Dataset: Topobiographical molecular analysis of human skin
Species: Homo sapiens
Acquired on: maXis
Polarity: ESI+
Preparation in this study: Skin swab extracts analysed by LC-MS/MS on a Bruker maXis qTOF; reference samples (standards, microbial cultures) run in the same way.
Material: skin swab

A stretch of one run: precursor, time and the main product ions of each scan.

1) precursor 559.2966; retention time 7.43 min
#m/z (Th)	height
142.938	19
145.080	8
146.112	8
188.106	8
219.125	8
233.178	8
347.255	8
390.267	8
556.436	8
559.290	100

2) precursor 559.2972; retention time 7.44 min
#m/z (Th)	height
142.937	9
151.031	8
252.159	7
309.283	12
404.339	7
410.301	7
455.331	7
479.330	15
480.433	9
559.289	100

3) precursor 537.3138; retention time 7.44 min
#m/z (Th)	height
156.012	5
193.126	5
200.117	5
221.136	6
229.137	5
309.279	13
437.380	9
457.349	100
458.354	27
535.337	8

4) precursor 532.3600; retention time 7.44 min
#m/z (Th)	height
119.090	14
133.088	12
219.125	11
257.182	14
309.282	29
342.247	10
435.367	100
436.371	49
452.393	59
453.397	17

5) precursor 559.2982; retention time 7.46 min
#m/z (Th)	height
99.081	7
133.084	11
166.088	7
233.178	8
278.105	7
309.281	17
481.429	7
547.882	8
548.026	8
559.290	100

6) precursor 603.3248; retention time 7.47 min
#m/z (Th)	height
133.085	100
142.942	95
169.208	83
195.031	65
292.156	88
325.206	65
349.894	68
499.370	62
524.456	65
593.365	73

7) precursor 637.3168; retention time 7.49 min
#m/z (Th)	height
147.119	20
159.089	16
337.026	100
393.087	30
405.258	16
501.376	18
581.238	52
583.248	17
629.948	16
635.379	31

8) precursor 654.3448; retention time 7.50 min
#m/z (Th)	height
177.112	11
219.116	12
221.142	11
337.027	33
337.106	15
393.083	16
394.089	13
637.304	100
638.313	30
639.327	13

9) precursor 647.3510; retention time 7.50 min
#m/z (Th)	height
142.938	86
243.146	39
265.100	67
296.940	48
337.102	61
407.214	38
487.355	42
527.384	82
528.396	100
643.448	41

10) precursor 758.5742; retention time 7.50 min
#m/z (Th)	height
95.087	9
117.089	9
151.109	9
177.117	9
221.136	15
283.265	100
284.266	26
340.721	10
741.539	27
756.024	12

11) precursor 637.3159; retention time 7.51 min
#m/z (Th)	height
151.018	28
159.084	23
163.018	33
175.019	34
233.069	29
337.023	100
338.025	21
393.090	58
581.240	92
582.243	24

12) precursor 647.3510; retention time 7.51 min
#m/z (Th)	height
142.940	18
239.085	28
283.107	18
367.229	16
435.301	21
527.390	100
528.395	34
544.384	13
567.388	13
645.418	15

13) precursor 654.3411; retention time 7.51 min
#m/z (Th)	height
337.022	47
337.104	13
338.027	12
393.084	28
402.853	10
637.308	100
638.306	49
638.525	9
639.317	22
651.440	11

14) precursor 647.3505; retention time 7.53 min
#m/z (Th)	height
133.085	4
195.058	4
237.069	4
239.087	6
337.109	5
527.393	11
528.397	5
543.385	6
567.445	4
647.343	100

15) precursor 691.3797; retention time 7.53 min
#m/z (Th)	height
142.940	28
151.031	26
221.135	17
239.086	30
309.126	26
491.313	17
571.417	100
572.421	49
611.411	20
687.469	25

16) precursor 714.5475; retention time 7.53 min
#m/z (Th)	height
146.095	10
177.109	12
246.128	10
283.264	100
284.269	34
291.185	11
343.744	11
354.902	10
697.506	16
711.508	15

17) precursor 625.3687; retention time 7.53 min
#m/z (Th)	height
113.058	8
118.100	10
133.083	13
186.126	8
199.137	8
245.150	8
494.261	8
545.399	100
546.407	42
547.417	9

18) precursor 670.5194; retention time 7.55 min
#m/z (Th)	height
233.179	7
283.262	86
284.266	20
589.429	85
590.436	30
591.432	9
592.431	7
653.480	16
654.481	20
670.512	100

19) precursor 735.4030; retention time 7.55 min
#m/z (Th)	height
115.079	13
193.195	11
245.137	11
397.190	15
412.866	13
435.301	17
615.443	100
616.440	23
714.532	13
732.572	13

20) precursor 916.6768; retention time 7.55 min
#m/z (Th)	height
247.930	17
250.912	21
309.278	100
310.285	17
321.929	22
433.942	21
545.957	18
677.972	66
789.985	55
900.621	17

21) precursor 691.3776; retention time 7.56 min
#m/z (Th)	height
195.065	5
239.087	8
265.103	5
287.144	4
357.332	5
367.256	6
571.416	20
572.425	9
681.991	4
691.369	100

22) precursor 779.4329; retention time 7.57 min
#m/z (Th)	height
133.088	24
245.142	23
357.206	23
659.473	100
660.481	42
661.463	37
678.489	29
679.481	33
691.366	42
775.559	28

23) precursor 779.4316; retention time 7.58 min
#m/z (Th)	height
239.088	5
274.215	4
485.264	5
659.471	23
660.479	13
678.483	9
680.492	4
699.520	7
700.545	5
779.421	100

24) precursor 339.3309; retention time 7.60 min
#m/z (Th)	height
125.095	7
153.128	7
185.151	7
233.227	7
237.221	8
247.240	9
303.234	10
303.305	8
322.312	8
337.105	100

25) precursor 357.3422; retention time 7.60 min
#m/z (Th)	height
105.033	20
135.115	17
153.127	12
163.075	100
209.183	14
237.218	11
303.303	21
304.307	12
321.311	22
355.278	16

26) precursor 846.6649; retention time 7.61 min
#m/z (Th)	height
173.154	75
231.198	62
295.197	100
313.204	69
331.214	68
359.208	44
569.447	34
765.550	51
829.616	64
843.567	37

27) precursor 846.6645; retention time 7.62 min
#m/z (Th)	height
115.112	36
117.090	21
173.154	100
231.195	43
289.236	23
313.206	21
331.216	29
551.433	42
829.625	32
830.634	26

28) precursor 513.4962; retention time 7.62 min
#m/z (Th)	height
137.133	20
239.236	100
240.238	30
241.241	14
257.247	98
258.248	26
275.257	30
481.387	14
510.348	23
511.350	42

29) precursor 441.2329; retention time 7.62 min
#m/z (Th)	height
119.083	29
142.936	31
151.099	64
188.126	61
206.136	36
267.206	47
371.194	43
397.191	41
401.143	33
439.320	100

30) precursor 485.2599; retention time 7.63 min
#m/z (Th)	height
155.102	6
177.114	5
213.112	7
231.126	7
313.271	7
441.230	11
469.349	6
482.324	8
483.376	7
485.253	100

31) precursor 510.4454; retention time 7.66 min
#m/z (Th)	height
133.086	29
177.111	11
221.136	13
265.169	13
283.176	30
299.296	15
397.259	14
485.820	13
493.408	100
494.410	53

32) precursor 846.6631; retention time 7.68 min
#m/z (Th)	height
173.153	11
175.137	6
189.149	5
231.193	5
232.200	8
289.241	7
347.275	6
829.632	7
844.032	8
846.651	100

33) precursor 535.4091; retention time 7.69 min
#m/z (Th)	height
133.084	22
135.121	15
277.144	19
346.799	16
373.154	13
493.321	33
507.360	14
526.887	100
527.390	65
527.886	31

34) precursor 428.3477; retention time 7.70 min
#m/z (Th)	height
99.063	85
111.107	70
127.115	70
139.144	70
145.102	70
217.195	81
281.937	78
330.812	78
363.691	85
411.365	100

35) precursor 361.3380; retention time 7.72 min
#m/z (Th)	height
105.034	43
133.086	16
135.041	8
151.098	9
152.111	9
158.966	8
162.084	10
163.076	100
164.080	13
339.229	9

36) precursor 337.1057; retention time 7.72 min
#m/z (Th)	height
107.066	5
152.152	5
165.072	5
182.007	4
203.016	4
266.096	4
277.214	4
303.208	4
321.212	4
337.106	100

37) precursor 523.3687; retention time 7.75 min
#m/z (Th)	height
123.115	23
133.083	23
203.181	27
211.095	24
232.132	24
309.281	53
482.318	27
521.215	36
521.345	36
521.382	100

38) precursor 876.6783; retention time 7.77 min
#m/z (Th)	height
95.052	68
107.087	68
123.044	68
183.114	59
265.171	59
283.259	62
301.138	62
412.220	62
859.624	100
860.649	65

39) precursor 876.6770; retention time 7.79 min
#m/z (Th)	height
113.058	70
121.105	62
133.085	87
183.211	62
353.221	87
859.622	95
860.616	100
860.662	68
861.641	65
874.615	97

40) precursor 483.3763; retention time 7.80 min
#m/z (Th)	height
107.087	16
189.111	36
195.126	22
239.151	40
239.234	19
283.174	20
435.368	44
436.364	23
480.382	19
481.367	100

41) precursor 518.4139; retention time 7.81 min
#m/z (Th)	height
125.096	9
227.127	53
228.133	15
245.138	21
246.141	10
313.275	30
314.277	9
481.360	10
483.369	100
484.374	22

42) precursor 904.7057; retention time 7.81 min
#m/z (Th)	height
148.121	7
173.153	19
231.194	11
289.237	13
303.225	7
347.278	9
406.328	7
485.316	8
888.663	8
904.693	100

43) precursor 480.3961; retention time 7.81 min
#m/z (Th)	height
107.086	33
117.091	29
149.029	31
171.101	30
175.129	29
239.147	52
383.309	65
435.367	100
436.382	57
480.392	36

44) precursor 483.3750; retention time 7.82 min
#m/z (Th)	height
107.054	6
189.111	17
239.151	9
339.292	8
384.322	10
436.367	8
463.265	8
480.383	8
481.363	44
483.370	100

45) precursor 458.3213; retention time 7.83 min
#m/z (Th)	height
151.096	24
187.100	14
215.191	11
361.333	100
362.337	19
393.195	8
407.363	8
425.338	13
442.381	8
455.201	14

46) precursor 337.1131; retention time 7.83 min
#m/z (Th)	height
107.083	100
126.071	79
141.000	79
150.065	88
162.908	83
193.878	83
335.184	96

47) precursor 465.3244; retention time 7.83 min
#m/z (Th)	height
115.111	17
149.131	8
185.137	9
231.199	8
239.156	8
383.313	100
384.316	42
430.102	10
463.270	12
465.319	47

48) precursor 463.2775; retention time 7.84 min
#m/z (Th)	height
115.111	7
173.155	14
173.174	7
175.131	7
233.174	9
251.183	7
341.305	7
383.312	100
384.315	36
463.273	11

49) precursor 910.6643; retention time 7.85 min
#m/z (Th)	height
107.969	3
115.113	3
203.107	3
232.209	3
485.252	3
906.694	6
907.695	4
908.709	5
908.985	3
910.653	100

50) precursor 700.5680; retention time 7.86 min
#m/z (Th)	height
133.084	25
265.164	21
309.194	22
313.310	52
337.104	36
357.337	23
441.280	25
683.525	100
684.529	31
696.782	20

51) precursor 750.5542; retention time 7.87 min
#m/z (Th)	height
135.091	67
173.154	79
209.118	57
272.195	60
287.159	62
289.233	86
337.106	83
363.133	57
387.233	60
747.582	100

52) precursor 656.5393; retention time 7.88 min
#m/z (Th)	height
106.075	22
269.280	24
313.310	29
415.245	26
447.308	23
627.869	29
639.500	100
640.509	53
641.506	27
653.421	25

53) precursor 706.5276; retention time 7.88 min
#m/z (Th)	height
124.083	31
249.069	27
291.219	27
365.137	100
366.143	50
685.533	32
702.569	36
703.410	31
703.575	64
704.490	36

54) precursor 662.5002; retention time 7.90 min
#m/z (Th)	height
107.969	39
124.090	36
145.122	100
271.218	36
289.239	44
301.221	36
321.256	38
642.519	59
658.550	68
659.545	95

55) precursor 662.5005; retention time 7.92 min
#m/z (Th)	height
119.000	69
204.154	80
213.124	71
215.143	74
217.195	71
270.708	74
298.206	71
509.063	69
659.560	97
660.454	100

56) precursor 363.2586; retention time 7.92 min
#m/z (Th)	height
94.930	30
105.035	36
131.091	36
149.023	100
163.076	42
164.079	55
165.081	33
167.032	30
251.094	30
342.860	31

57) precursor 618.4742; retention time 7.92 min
#m/z (Th)	height
133.097	62
177.111	100
201.097	57
221.074	62
283.110	54
347.220	76
349.260	57
581.406	100
581.457	54
597.482	57

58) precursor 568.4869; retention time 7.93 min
#m/z (Th)	height
133.085	14
177.111	14
221.139	8
283.182	8
313.306	10
327.200	24
357.335	12
551.450	100
552.454	35
553.458	15

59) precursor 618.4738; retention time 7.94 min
#m/z (Th)	height
142.938	83
241.157	87
254.152	80
264.099	77
270.714	93
279.821	100
292.850	87
587.053	83
598.480	87
614.529	80

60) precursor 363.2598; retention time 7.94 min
#m/z (Th)	height
105.032	31
121.026	18
149.024	100
163.074	41
164.080	31
243.099	14
244.105	17
326.246	20
361.303	15

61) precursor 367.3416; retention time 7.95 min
#m/z (Th)	height
99.041	3
107.086	8
119.094	3
145.103	6
159.119	6
160.114	3
173.137	6
243.096	5
279.130	3
365.137	100

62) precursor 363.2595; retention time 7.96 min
#m/z (Th)	height
95.083	22
97.067	29
121.028	23
149.024	100
151.095	26
163.075	47
164.080	41
193.051	25
205.018	22
267.206	26

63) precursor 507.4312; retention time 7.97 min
#m/z (Th)	height
133.088	25
177.112	16
269.282	9
283.178	14
313.312	10
427.339	100
428.344	31
429.339	12
485.809	12
505.354	13

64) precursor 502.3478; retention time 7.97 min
#m/z (Th)	height
147.116	7
177.113	7
224.100	6
251.207	7
351.256	6
365.159	7
396.074	6
405.357	100
406.361	25
422.382	11

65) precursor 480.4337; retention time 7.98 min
#m/z (Th)	height
133.086	14
151.100	6
221.135	8
239.150	26
240.152	10
313.311	14
357.342	14
463.400	100
464.399	29
465.411	9

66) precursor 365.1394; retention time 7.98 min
#m/z (Th)	height
99.112	4
115.058	3
121.030	3
129.994	4
149.024	16
150.021	4
197.011	4
243.103	4
265.137	3
365.137	100

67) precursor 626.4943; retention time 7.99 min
#m/z (Th)	height
115.078	32
124.081	34
200.117	60
287.176	36
355.168	35
603.405	38
623.336	82
623.930	57
624.335	100
624.446	71

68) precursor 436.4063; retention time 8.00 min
#m/z (Th)	height
133.088	14
149.027	4
151.099	8
177.112	6
195.123	37
196.122	5
313.307	6
419.373	100
420.374	32
421.375	12

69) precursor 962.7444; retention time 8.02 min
#m/z (Th)	height
115.082	6
172.140	7
227.201	12
239.139	8
311.297	16
623.338	8
640.466	6
845.282	7
960.667	6
962.735	100

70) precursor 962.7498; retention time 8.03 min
#m/z (Th)	height
115.113	55
161.096	36
173.154	44
227.199	100
228.206	40
231.194	92
289.236	40
311.296	45
533.693	32
945.694	36

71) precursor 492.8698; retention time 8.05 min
#m/z (Th)	height
117.092	20
173.154	70
214.156	21
231.194	20
481.872	100
482.370	39
482.871	34
484.350	75
484.852	43
490.381	26

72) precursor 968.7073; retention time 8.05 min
#m/z (Th)	height
173.153	5
227.201	6
307.237	4
963.735	4
964.634	4
964.739	22
965.748	16
966.747	8
967.124	4
968.694	100

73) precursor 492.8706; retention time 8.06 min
#m/z (Th)	height
115.111	39
173.153	83
174.156	26
214.153	30
481.873	100
482.374	59
482.871	35
484.348	95
484.850	90
485.353	30

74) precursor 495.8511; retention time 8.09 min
#m/z (Th)	height
173.154	31
214.157	15
243.175	20
449.384	21
484.347	45
484.851	41
485.352	15
492.862	79
493.360	100
493.868	29

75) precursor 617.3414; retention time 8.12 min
#m/z (Th)	height
170.065	76
214.121	71
227.200	95
233.175	89
472.789	68
513.385	87
539.471	100
566.906	76
614.467	79
615.444	79

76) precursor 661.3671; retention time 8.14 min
#m/z (Th)	height
142.942	36
175.131	37
233.173	40
269.179	36
287.150	34
507.404	46
541.404	100
542.412	36
657.494	33
659.474	36

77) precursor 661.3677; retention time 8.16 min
#m/z (Th)	height
142.941	39
239.091	61
265.100	70
283.110	50
295.220	39
541.407	75
542.406	89
557.411	45
581.474	44
659.464	100

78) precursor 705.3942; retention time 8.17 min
#m/z (Th)	height
131.066	14
239.064	15
311.023	15
365.134	100
366.142	20
366.852	16
582.831	14
585.435	54
586.438	62
703.500	22

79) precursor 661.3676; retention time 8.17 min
#m/z (Th)	height
177.113	74
221.136	42
243.118	37
524.842	42
541.408	60
542.412	59
650.965	58
651.474	67
653.434	38
659.485	100

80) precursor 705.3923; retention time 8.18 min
#m/z (Th)	height
227.202	6
239.084	10
257.160	5
283.122	7
309.129	7
365.131	12
585.432	29
586.435	13
604.436	5
705.383	100

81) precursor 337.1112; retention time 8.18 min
#m/z (Th)	height
141.133	91
292.853	86
335.220	100

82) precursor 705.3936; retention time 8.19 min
#m/z (Th)	height
283.110	29
284.116	16
309.125	16
366.140	12
585.434	100
586.435	35
587.440	15
601.424	22
604.445	15
605.448	32

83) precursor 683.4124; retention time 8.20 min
#m/z (Th)	height
177.111	4
227.129	5
413.222	8
559.418	6
560.409	5
598.488	9
599.483	6
603.441	100
604.448	26
605.456	16

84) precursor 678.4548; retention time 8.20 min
#m/z (Th)	height
117.091	10
175.139	9
337.103	17
365.139	17
581.461	25
582.469	11
598.487	100
599.492	32
600.499	16
603.448	30

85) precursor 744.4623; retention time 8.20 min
#m/z (Th)	height
173.154	6
227.201	15
270.718	5
619.425	5
629.464	5
642.509	5
647.469	100
648.473	40
649.477	15
663.447	11

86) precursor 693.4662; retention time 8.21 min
#m/z (Th)	height
117.093	63
175.133	100
227.131	100
243.177	61
244.111	50
270.710	85
395.366	52
398.220	59
415.237	59
691.445	85

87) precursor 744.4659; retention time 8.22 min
#m/z (Th)	height
173.155	11
175.132	10
227.200	23
233.171	14
629.455	11
647.469	100
648.475	33
649.475	10
650.472	8
738.459	11

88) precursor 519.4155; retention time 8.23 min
#m/z (Th)	height
115.112	23
173.153	35
243.173	21
269.722	16
272.199	14
510.892	100
511.392	44
511.892	30
513.371	48
513.872	25

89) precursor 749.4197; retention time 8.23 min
#m/z (Th)	height
131.009	8
227.198	14
270.224	10
629.463	37
630.460	12
647.463	6
648.471	6
746.993	7
747.482	6
749.410	100

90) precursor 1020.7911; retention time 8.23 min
#m/z (Th)	height
117.093	4
173.151	11
231.195	8
307.246	3
365.125	5
815.050	4
883.511	4
1003.733	10
1017.695	4
1020.776	100

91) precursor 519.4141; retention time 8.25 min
#m/z (Th)	height
115.113	13
173.154	42
214.155	15
231.196	15
269.718	13
510.891	100
511.394	61
511.898	18
513.371	31
513.870	18

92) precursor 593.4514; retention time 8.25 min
#m/z (Th)	height
133.084	58
217.169	43
250.162	43
385.174	42
584.920	69
585.435	100
585.924	49
587.402	58
588.923	67
590.401	51

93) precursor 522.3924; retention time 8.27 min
#m/z (Th)	height
173.153	48
214.155	22
510.892	100
511.391	66
511.894	31
513.369	69
513.872	40
519.404	48
519.909	33
522.385	99

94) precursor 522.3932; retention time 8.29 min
#m/z (Th)	height
173.154	83
231.196	50
510.891	93
511.391	98
511.892	49
513.369	89
513.871	49
519.403	52
519.907	100
520.407	47

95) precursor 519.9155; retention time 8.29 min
#m/z (Th)	height
115.112	13
173.154	27
269.720	16
272.198	13
510.893	100
511.395	53
511.895	19
513.372	36
513.872	30
519.909	24

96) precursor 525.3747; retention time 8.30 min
#m/z (Th)	height
115.113	15
173.156	19
243.179	15
513.369	23
513.872	28
514.379	20
521.884	61
522.388	100
522.891	69
523.387	27

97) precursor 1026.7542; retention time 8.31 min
#m/z (Th)	height
173.152	57
221.133	36
232.208	38
291.212	46
348.263	36
823.466	38
1021.778	57
1022.778	100
1023.661	46
1023.800	95

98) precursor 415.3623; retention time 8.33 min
#m/z (Th)	height
117.066	92
131.082	85
138.105	100
145.104	81
157.099	81
159.114	92
187.117	92
273.035	85
348.954	85
397.349	88

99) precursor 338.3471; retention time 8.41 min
#m/z (Th)	height
111.116	24
125.095	20
136.119	10
226.225	11
233.224	9
261.260	15
303.302	20
304.306	11
321.315	46
338.342	100

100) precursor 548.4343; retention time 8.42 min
#m/z (Th)	height
115.111	17
173.154	25
175.131	17
231.199	17
269.718	24
539.914	73
540.414	32
540.921	27
542.384	18
548.427	100
